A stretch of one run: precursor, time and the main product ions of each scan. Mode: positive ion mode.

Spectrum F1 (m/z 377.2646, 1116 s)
177.182=0.16
195.153=0.41
237.138=0.13
261.168=0.17
266.721=0.12
279.160=0.15
296.204=0.11
314.212=0.14
317.091=0.11
319.195=0.17
321.077=0.49
331.242=0.14
332.193=0.21
333.147=0.19
335.278=0.17
341.306=0.17
359.213=1.00
360.253=0.24

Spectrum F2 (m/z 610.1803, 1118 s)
100.112=0.04
149.044=0.44
167.055=0.10
184.072=0.34
221.083=0.56
225.042=0.06
239.093=0.24
266.997=0.16
268.977=0.05
281.050=0.35
285.008=1.00
299.060=0.43
344.975=0.14
355.068=0.97
400.983=0.25
415.034=0.08
418.994=0.16
425.321=0.04

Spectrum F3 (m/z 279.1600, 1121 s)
148.951=0.16
167.077=0.10
205.037=1.00
219.201=0.04
221.189=0.05
223.076=0.03
237.210=0.05
243.151=0.06
261.160=0.32
262.186=0.03

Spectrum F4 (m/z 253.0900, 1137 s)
59.053=0.17
123.025=0.06
141.106=0.06
143.128=0.05
165.137=0.07
169.083=0.10
175.059=0.09
176.991=0.05
179.132=0.05
193.081=0.21
195.005=0.48
197.135=0.07
207.193=0.15
211.092=0.73
217.174=0.26
225.037=0.09
235.163=1.00
236.050=0.13

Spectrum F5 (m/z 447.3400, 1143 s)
141.046=0.70
149.033=0.07
289.060=1.00
307.234=0.35
327.396=0.04
343.172=0.06
349.191=0.05
365.342=0.05
366.199=0.04
384.351=0.08
387.216=0.04
389.229=0.07
391.197=0.06
401.482=0.04
402.373=0.09
411.376=0.04
429.404=0.42
431.028=0.73

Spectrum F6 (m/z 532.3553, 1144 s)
391.327=0.12
431.284=0.20
469.300=0.04
473.296=0.14
487.318=1.00
514.404=0.06
515.396=0.05

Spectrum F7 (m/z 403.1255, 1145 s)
202.215=0.05
283.262=1.00
284.265=0.29
297.184=0.03
343.192=0.08
367.263=0.03

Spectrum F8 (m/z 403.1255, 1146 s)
202.177=0.12
255.058=0.03
268.995=0.03
283.212=1.00
284.217=0.30
329.099=0.12
340.256=0.04
343.105=0.24
357.394=0.05
358.283=0.09
367.277=0.08
375.360=0.03
384.387=0.08
385.382=0.31
386.195=0.05

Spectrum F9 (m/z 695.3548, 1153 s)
183.972=1.00
510.408=0.58
554.474=0.18
565.412=0.14
597.607=0.20
610.413=0.16
619.623=0.13
631.387=0.16
635.258=0.27
637.492=0.17
645.535=0.28
659.373=0.15
660.520=0.32
662.556=0.66
663.520=0.46
676.799=0.43
677.491=0.95
678.604=0.21

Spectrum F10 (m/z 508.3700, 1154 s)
104.096=1.00
168.005=0.04
184.034=0.08
307.231=0.05
367.289=0.06
421.376=0.16
427.400=0.04
431.431=0.04
445.315=0.18
447.236=0.52
448.306=0.05
449.431=0.06
463.237=0.18
489.503=0.06
490.372=0.41
491.340=0.11

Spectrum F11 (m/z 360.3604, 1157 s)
119.036=0.66
240.240=1.00
242.256=0.21
297.101=0.03
315.189=0.06

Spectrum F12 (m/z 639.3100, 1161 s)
184.072=0.23
185.076=0.03
393.086=0.03
394.087=0.04
526.180=0.11
527.183=0.22
582.242=0.23
583.245=1.00
639.307=0.22

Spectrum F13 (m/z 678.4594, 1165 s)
184.089=0.12
493.458=0.21
508.485=0.04
537.520=0.08
580.533=0.06
597.520=0.04
615.441=0.05
617.462=0.05
618.514=0.05
619.432=0.04
620.480=1.00
621.291=0.08
633.685=0.04
634.590=0.07
642.451=0.05
646.531=0.05
660.509=0.33
661.518=0.38

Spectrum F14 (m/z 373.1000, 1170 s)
196.038=0.04
197.039=0.04
283.262=1.00
284.265=0.28
287.005=0.07
357.065=0.09

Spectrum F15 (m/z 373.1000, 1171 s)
283.291=1.00
284.283=0.29
310.236=0.04
327.214=0.04
328.293=0.06
355.290=0.07
356.300=0.08
357.098=0.72

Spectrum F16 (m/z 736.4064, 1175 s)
183.985=1.00
184.963=0.21
482.390=0.05
550.605=0.05
551.545=0.69
552.376=0.05
577.483=0.11
595.573=0.21
637.314=0.65
638.400=0.16
649.521=0.05
675.976=0.06
676.581=0.05
692.676=0.07
700.526=0.13
704.552=0.23
718.515=0.81
719.364=0.12

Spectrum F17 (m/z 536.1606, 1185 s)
104.107=0.26
149.044=0.59
167.054=0.12
173.080=0.20
184.072=0.53
221.083=0.12
223.062=0.09
225.042=0.05
239.094=0.06
281.050=0.71
299.060=1.00
326.964=0.05
341.016=0.10
344.974=0.24
359.027=0.14
364.260=0.05
415.034=0.38
518.358=0.04

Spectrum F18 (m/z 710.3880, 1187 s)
184.090=0.15
444.089=0.11
524.389=0.27
525.546=0.35
569.478=0.24
612.542=0.28
623.442=0.13
629.465=0.12
637.377=1.00
638.516=0.33
650.635=0.11
651.463=0.18
654.325=0.11
666.513=0.13
674.515=0.10
678.478=0.15
692.433=0.66
693.538=0.15

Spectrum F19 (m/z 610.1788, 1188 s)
149.044=0.46
167.054=0.10
184.072=0.27
221.083=0.58
225.042=0.08
239.093=0.27
266.997=0.17
268.977=0.05
281.050=0.32
285.008=1.00
299.060=0.44
326.964=0.05
341.302=0.05
344.975=0.14
355.068=0.95
400.983=0.27
415.035=0.08
418.992=0.16

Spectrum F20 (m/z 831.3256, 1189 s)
108.852=0.04
116.967=0.39
184.072=1.00
185.076=0.10
195.035=0.84
207.997=0.11
225.047=0.05
236.031=0.05
361.238=0.06
373.682=0.05
464.858=0.05
574.083=0.05
581.324=0.07
659.296=0.07

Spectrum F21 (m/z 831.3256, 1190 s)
194.957=1.00
645.546=0.18
646.667=0.15
689.640=0.03
690.590=0.04
771.512=0.06
812.613=0.17
813.603=0.17

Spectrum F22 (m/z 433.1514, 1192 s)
215.053=0.08
223.037=0.04
244.993=0.05
271.134=0.11
279.086=0.20
320.960=0.26
322.883=0.06
335.119=1.00
377.044=0.71
415.327=0.05
433.154=0.09

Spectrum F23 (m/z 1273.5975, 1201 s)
525.264=0.13
581.250=0.38
637.300=1.00

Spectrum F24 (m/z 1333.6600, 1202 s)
325.235=0.30
524.315=0.28
530.463=0.54
546.366=0.24
682.527=0.25
697.222=0.99
708.523=0.30
879.966=1.00
955.880=0.30
981.275=0.38
1015.573=0.49
1180.366=0.19
1246.881=0.34
1256.728=0.23
1269.792=0.26
1273.053=0.21
1277.031=0.23
1297.875=0.42

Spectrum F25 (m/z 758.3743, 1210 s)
124.999=0.06
149.044=0.16
167.054=0.04
184.072=1.00
221.083=0.08
225.041=0.08
239.094=0.04
281.049=0.16
283.262=0.10
285.009=0.04
299.060=0.17
341.016=0.08
344.974=0.06
355.068=0.04
359.027=0.12
415.035=0.04

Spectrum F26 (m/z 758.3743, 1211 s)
183.938=0.51
280.998=0.77
283.229=0.19
340.969=0.22
355.059=0.13
415.224=0.08
429.053=0.51
503.125=1.00
573.426=0.11
617.470=0.11
671.524=0.08
695.536=0.07
698.429=0.11
699.488=0.11
700.440=0.09
722.446=0.07
740.623=0.27
741.577=0.24

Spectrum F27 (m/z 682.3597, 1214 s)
393.085=0.05
525.176=0.21
581.240=1.00
637.302=0.46

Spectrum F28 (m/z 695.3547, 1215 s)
184.107=0.36
501.459=0.22
510.483=0.86
552.396=0.24
554.660=0.18
597.703=0.14
614.470=0.15
619.438=0.17
621.489=0.21
622.433=0.24
635.445=0.44
637.532=0.32
660.465=0.36
663.622=0.23
676.610=0.52
677.479=1.00
678.503=0.17
686.411=0.45

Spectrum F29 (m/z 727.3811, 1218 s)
113.920=0.04
184.072=0.36
251.885=0.04
308.786=0.04
313.119=0.07
369.181=0.32
371.262=0.04
516.031=0.04
557.205=0.18
607.559=0.10
613.266=0.84
629.496=0.04
669.328=1.00
727.381=0.08

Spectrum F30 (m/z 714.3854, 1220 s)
181.025=0.04
283.108=0.04
313.119=0.11
369.181=0.54
557.204=0.31
613.266=1.00
669.328=0.98

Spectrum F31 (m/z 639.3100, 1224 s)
147.116=0.08
148.119=0.07
184.072=0.51
239.046=0.07
337.022=0.35
338.026=0.30
339.027=0.23
393.084=0.21
394.088=0.41
395.090=0.32
470.117=0.17
471.121=0.17
525.177=0.07
526.180=0.40
527.183=0.84
582.242=0.27
583.246=1.00
639.307=0.07

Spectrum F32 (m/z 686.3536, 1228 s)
183.994=0.33
357.092=0.03
429.186=0.10
430.116=0.08
431.096=0.21
546.408=0.07
668.726=0.14
669.383=1.00
670.080=0.06

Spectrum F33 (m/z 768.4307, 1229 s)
100.112=0.91
313.119=0.07
369.181=0.37
557.204=0.22
613.266=0.83
669.328=1.00

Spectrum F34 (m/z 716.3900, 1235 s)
184.072=0.15
313.119=0.04
314.122=0.05
315.124=0.03
369.181=0.17
370.184=0.26
371.187=0.20
558.207=0.14
559.209=0.23
614.268=0.27
615.272=0.85
670.330=0.13
671.334=1.00

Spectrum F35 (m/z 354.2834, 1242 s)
103.059=1.00
175.041=0.70
336.264=0.14
337.212=0.41

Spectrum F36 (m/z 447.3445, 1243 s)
99.091=0.17
141.062=0.76
149.025=0.06
289.150=1.00
293.363=0.03
307.211=0.52
342.291=0.04
342.980=0.06
347.240=0.03
349.296=0.04
359.190=0.04
384.382=0.07
387.225=0.05
389.354=0.06
391.193=0.14
402.365=0.05
429.377=0.43
430.903=0.60

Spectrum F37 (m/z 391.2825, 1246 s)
113.075=0.29
148.947=0.84
166.974=0.19
195.148=0.07
250.995=0.05
260.990=0.19
279.091=1.00
373.359=0.16

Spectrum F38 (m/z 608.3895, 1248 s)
184.011=1.00
467.435=0.13
590.439=0.16
591.365=0.05

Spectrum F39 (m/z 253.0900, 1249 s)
109.033=0.03
123.092=0.03
153.131=0.03
169.002=0.06
175.041=0.03
177.139=0.05
179.082=0.03
181.073=0.05
193.013=0.14
195.028=0.32
197.058=0.08
207.174=0.15
210.982=0.53
217.207=0.21
235.142=1.00
236.202=0.05

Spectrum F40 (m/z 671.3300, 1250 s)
181.025=0.20
182.028=0.05
245.092=0.05
246.096=0.04
283.107=0.07
284.112=0.06
313.118=0.17
314.122=0.20
315.124=0.10
369.181=0.36
370.184=0.62
371.186=0.45
503.142=0.03
558.207=0.25
559.209=0.54
614.268=0.24
615.272=1.00
671.333=0.51

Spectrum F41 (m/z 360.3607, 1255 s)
91.123=0.04
119.116=0.07
157.121=0.03
169.093=0.03
268.287=0.51
297.206=0.13
300.289=0.04
315.168=0.55
342.265=1.00
343.202=0.16

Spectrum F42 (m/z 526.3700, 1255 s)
104.107=0.46
105.110=0.15
184.072=1.00
185.076=0.36
186.077=0.26
199.132=0.07
283.262=0.07
470.119=0.07
508.363=0.14
526.375=0.46

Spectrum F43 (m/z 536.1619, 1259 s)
104.107=0.13
147.065=0.05
149.044=0.60
167.054=0.13
173.080=0.03
184.072=0.16
221.083=0.12
223.062=0.11
225.041=0.04
239.094=0.06
281.050=0.77
299.060=1.00
326.964=0.05
341.016=0.10
344.975=0.25
359.026=0.15
415.035=0.46

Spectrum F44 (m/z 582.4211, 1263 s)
371.135=0.04
439.478=0.06
441.316=0.20
501.399=0.05
519.461=0.12
523.376=0.03
524.499=0.55
525.244=0.16
526.198=1.00
527.085=0.13
537.326=0.06
564.408=0.22
565.374=0.06

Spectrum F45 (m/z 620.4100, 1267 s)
479.406=0.13
565.258=0.05
576.459=1.00
577.431=0.10
602.414=0.05
603.440=0.05

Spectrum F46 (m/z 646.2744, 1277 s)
184.055=0.31
226.005=0.36
305.941=0.10
346.044=0.08
461.355=0.05
504.585=0.05
505.451=0.84
506.441=0.35
507.459=0.07
585.402=0.05
586.393=0.17
587.494=0.09
602.501=1.00
603.458=0.08
627.575=0.05
628.416=0.51
629.461=0.12
637.290=0.06

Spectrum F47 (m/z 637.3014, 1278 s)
184.072=0.06
337.023=0.07
393.085=0.16
469.115=0.05
525.178=0.43
581.240=1.00
637.302=0.11

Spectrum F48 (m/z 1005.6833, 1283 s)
482.567=0.65
524.446=0.46
525.558=0.31
546.475=1.00
548.643=0.29
586.239=0.28
612.651=0.27
627.516=0.61
741.628=0.29
745.703=0.49
875.708=0.89
902.672=0.51
904.546=0.31
946.811=0.41
955.733=0.30
973.636=0.35
987.841=1.00
989.662=0.29

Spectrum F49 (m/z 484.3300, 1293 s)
100.112=0.07
104.106=0.04
155.009=0.04
184.073=0.04
341.303=0.24
342.306=0.22
343.310=1.00
428.181=0.05

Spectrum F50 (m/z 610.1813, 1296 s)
149.044=0.15
167.054=0.04
184.072=0.70
185.076=0.12
221.083=0.27
239.093=0.12
266.997=0.04
281.050=0.13
285.008=0.31
299.060=0.18
344.974=0.05
355.068=1.00
400.983=0.12
415.034=0.09
418.993=0.07

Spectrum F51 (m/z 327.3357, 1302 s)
98.984=1.00
109.101=0.03
174.991=0.22
233.035=0.05

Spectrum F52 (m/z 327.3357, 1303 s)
174.951=0.12
250.970=1.00
252.009=0.04
253.152=0.08
267.180=0.07
268.157=0.03
281.213=0.03
285.305=0.04
291.107=0.03
295.317=0.08
309.212=0.18
310.291=0.05

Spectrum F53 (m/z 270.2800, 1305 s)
128.138=0.05
156.124=0.04
158.166=0.23
168.166=0.04
195.130=0.05
196.072=0.05
206.159=0.04
217.140=0.03
235.178=0.10
242.215=0.05
252.258=1.00
253.157=0.49
261.169=0.10

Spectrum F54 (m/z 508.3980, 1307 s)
104.107=1.00
124.999=0.11
149.022=0.03
163.015=0.13
184.072=0.24
367.319=0.05
447.283=0.05
448.289=0.37
449.291=0.24

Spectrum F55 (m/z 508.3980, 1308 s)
305.134=0.03
307.163=0.25
367.324=0.11
445.273=1.00
445.877=0.03
448.348=0.08
463.329=0.36
490.380=0.13

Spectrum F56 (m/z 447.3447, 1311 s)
85.113=0.21
99.115=0.14
141.065=0.98
149.050=0.10
162.964=0.10
289.220=1.00
293.336=0.06
307.145=0.38
307.886=0.07
311.347=0.20
384.306=0.10
387.404=0.11
389.441=0.09
391.182=0.07
403.342=0.11
429.287=0.49
430.141=0.12
431.129=0.89

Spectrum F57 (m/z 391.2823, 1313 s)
113.082=0.34
148.939=0.94
166.981=0.22
195.099=0.09
261.078=0.21
279.088=1.00
279.960=0.03
285.268=0.03
373.284=0.12

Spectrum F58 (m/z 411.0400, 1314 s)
216.994=1.00
393.232=0.10

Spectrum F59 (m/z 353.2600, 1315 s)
97.134=0.12
109.032=0.23
123.017=0.18
137.101=0.13
151.106=0.30
165.110=0.19
179.147=0.08
191.197=0.16
193.204=0.20
275.281=0.14
279.186=0.20
290.184=0.10
293.166=0.25
295.225=0.12
309.290=0.09
317.290=0.37
335.232=1.00
336.287=0.17

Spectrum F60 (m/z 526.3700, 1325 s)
104.107=0.47
105.110=0.15
167.979=0.16
184.072=1.00
185.076=0.39
186.077=0.26
465.233=0.63
470.118=0.04
508.364=0.08
526.374=0.11

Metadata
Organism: Mus musculus
Acquired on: LTQ Orbitrap Velos
Time: 7 days
Material: lung
Method: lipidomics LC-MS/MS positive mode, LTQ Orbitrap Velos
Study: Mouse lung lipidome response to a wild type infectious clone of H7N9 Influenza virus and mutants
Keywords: omics, lipidomics, H7N9
Accession: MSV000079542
